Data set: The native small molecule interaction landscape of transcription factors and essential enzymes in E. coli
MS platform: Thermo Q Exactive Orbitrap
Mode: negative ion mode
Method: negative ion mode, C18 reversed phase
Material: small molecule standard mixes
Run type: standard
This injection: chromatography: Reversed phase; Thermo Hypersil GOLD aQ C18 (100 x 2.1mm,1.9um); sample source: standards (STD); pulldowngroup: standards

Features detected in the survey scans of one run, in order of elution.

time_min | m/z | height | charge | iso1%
0.35 | 282.020 | 3.5e5 | 2 | 19
0.35 | 565.047 | 2.6e5 | 1 | 20
0.35 | 522.041 | 1.4e5 | 1 | 18
0.37 | 260.996 | 1.6e5 | - | -
0.39 | 187.071 | 7.6e6 | 1 | 7
0.39 | 173.056 | 4.6e6 | 1 | 6
0.39 | 155.045 | 6.8e5 | 1 | 6
0.39 | 257.009 | 3.7e5 | - | -
0.39 | 188.055 | 2.5e5 | 1 | 7
0.39 | 169.061 | 2.2e5 | - | -
0.39 | 266.890 | 1.2e5 | - | -
0.39 | 163.839 | 1.2e5 | - | -
0.41 | 174.040 | 8.7e5 | 1 | 7
0.41 | 271.025 | 7.6e5 | 1 | 9
0.41 | 317.030 | 6.7e5 | 1 | 11
0.41 | 303.014 | 4.6e5 | - | -
0.41 | 164.926 | 3.0e5 | - | -
0.41 | 255.047 | 2.5e5 | - | -
0.41 | 301.052 | 2.3e5 | - | -
0.41 | 306.076 | 2.1e5 | - | -
0.41 | 370.989 | 2.0e5 | - | -
0.41 | 386.967 | 1.7e5 | - | -
0.41 | 287.037 | 1.4e5 | - | -
0.41 | 241.031 | 1.3e5 | - | -
0.43 | 262.930 | 8.5e5 | 1 | 25
0.43 | 278.907 | 5.7e5 | 1 | 14
0.43 | 160.060 | 5.7e5 | - | -
0.43 | 214.003 | 5.6e5 | - | -
0.43 | 244.031 | 3.4e5 | - | -
0.43 | 257.993 | 3.1e5 | - | -
0.43 | 244.013 | 3.1e5 | - | -
0.43 | 446.988 | 3.0e5 | - | -
0.43 | 400.982 | 2.8e5 | - | -
0.43 | 343.961 | 2.4e5 | - | -
0.43 | 385.005 | 2.4e5 | 1 | 20
0.43 | 431.010 | 2.1e5 | - | -
0.43 | 432.972 | 1.9e5 | - | -
0.43 | 294.885 | 1.7e5 | - | -
0.43 | 198.025 | 1.5e5 | - | -
0.43 | 416.995 | 1.2e5 | - | -
